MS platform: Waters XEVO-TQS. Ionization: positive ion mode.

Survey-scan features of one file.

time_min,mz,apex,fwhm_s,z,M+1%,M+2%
5.43,362.794,8.6e6,63,-,-,-
5.43,178.742,8.1e6,44,-,-,-
5.48,388.528,1.2e7,178,-,-,-
5.48,303.644,1.0e7,152,-,-,-
5.54,140.009,1.8e7,101,-,-,-
5.54,139.689,1.5e7,98,-,-,-
5.54,140.265,1.3e7,98,-,-,-
5.54,268.114,1.1e7,95,-,-,-
5.54,181.239,1.0e7,95,-,-,-
5.54,140.329,9.8e6,66,-,-,-
5.54,179.126,9.4e6,70,-,-,-
5.54,268.050,9.1e6,117,-,-,-
5.54,268.306,8.7e6,108,-,-,-
5.54,326.049,6.6e6,32,-,-,-
5.59,180.919,1.2e7,79,-,-,-
5.59,181.303,9.8e6,63,-,-,-
5.59,268.242,9.7e6,146,-,-,-
5.59,178.806,9.1e6,79,-,-,-
5.59,178.870,8.7e6,76,-,-,-
5.59,460.543,8.3e6,41,-,-,-
5.59,334.756,7.8e6,146,-,-,-
5.59,178.614,7.3e6,35,-,-,-
5.59,326.177,7.3e6,38,-,-,-
5.59,488.005,6.1e6,28,-,-,-
5.64,487.749,1.3e7,149,-,-,-
5.64,181.111,1.1e7,89,-,-,-
5.64,178.998,1.0e7,82,-,-,-
5.64,516.682,8.8e6,85,-,-,-
5.64,180.599,8.6e6,38,-,-,-
5.64,326.498,7.3e6,25,-,-,-
5.64,326.113,7.0e6,16,-,-,-
5.64,488.069,6.7e6,22,-,-,-
5.64,239.754,6.5e6,35,-,-,-
5.64,488.453,6.4e6,25,-,-,-
5.69,180.983,1.3e7,95,-,-,-
5.69,180.663,1.1e7,73,-,-,-
5.69,179.318,6.7e6,28,-,-,-
5.75,139.945,1.7e7,101,-,-,-
5.75,139.625,1.5e7,98,-,-,-
5.75,487.813,1.2e7,130,-,-,-
5.75,326.305,9.8e6,76,-,-,-
5.75,460.480,7.2e6,38,-,-,-
5.75,578.708,6.2e6,25,-,-,-
5.80,139.561,9.7e6,82,-,-,-
5.80,460.159,9.5e6,76,-,-,-
5.80,267.922,9.4e6,92,-,-,-
5.80,570.451,8.1e6,82,-,-,-
5.80,267.794,7.3e6,22,-,-,-
5.80,798.895,6.2e6,22,-,-,-
5.85,140.137,1.6e7,98,-,-,-
5.85,268.178,9.8e6,168,-,-,-
5.85,267.986,9.5e6,111,-,-,-
5.85,117.665,7.8e6,25,-,-,-
5.85,570.643,6.4e6,41,-,-,-
5.85,540.366,6.4e6,32,-,-,-
5.85,488.197,6.0e6,38,-,-,-
5.91,139.753,1.7e7,95,-,-,-
5.91,140.201,1.6e7,98,-,-,-
5.91,305.628,9.4e6,168,-,-,-
5.91,460.608,7.3e6,54,-,-,-
5.96,139.881,1.7e7,101,-,-,-
5.96,459.967,9.3e6,98,-,-,-
5.96,584.469,7.8e6,51,-,-,-
6.01,460.095,7.4e6,76,-,-,-
6.01,584.277,7.2e6,25,-,-,-
6.01,584.213,6.7e6,19,-,-,-
6.01,584.085,6.1e6,22,-,-,-
6.01,570.067,5.8e6,25,-,-,-
6.06,488.133,7.3e6,41,-,-,-
6.06,799.087,6.3e6,38,-,-,-
6.12,402.163,1.1e7,248,-,-,-
6.12,459.903,1.0e7,104,-,-,-
6.12,540.174,7.4e6,51,-,-,-
6.12,326.241,7.0e6,76,-,-,-
6.12,570.195,6.9e6,92,-,-,-
6.17,460.415,9.0e6,92,-,-,-
6.17,570.515,7.3e6,28,-,-,-
6.17,562.193,6.9e6,38,-,-,-
6.17,799.023,6.1e6,47,-,-,-
6.22,798.831,7.2e6,47,-,-,-
6.22,606.360,5.6e6,35,-,-,-
6.27,798.959,7.2e6,47,-,-,-
6.27,488.069,5.7e6,32,-,-,-
6.33,460.223,8.9e6,63,-,-,-
6.33,534.669,6.6e6,41,-,-,-
6.38,402.548,8.0e6,66,-,-,-
6.38,402.611,7.1e6,38,-,-,-
6.38,710.758,6.4e6,25,-,-,-
6.43,388.592,1.1e7,171,-,-,-
6.43,387.824,9.0e6,165,-,-,-
6.43,798.703,8.3e6,92,-,-,-
6.49,401.907,1.2e7,169,-,-,-
6.49,540.302,7.5e6,79,-,-,-
6.49,584.341,6.5e6,85,-,-,-
6.54,760.235,7.1e6,63,-,-,-
6.54,490.629,7.0e6,32,-,-,-
6.59,540.366,7.0e6,32,-,-,-
6.59,666.720,6.1e6,44,-,-,-
6.64,460.480,7.8e6,38,-,-,-
6.64,606.232,7.4e6,44,-,-,-
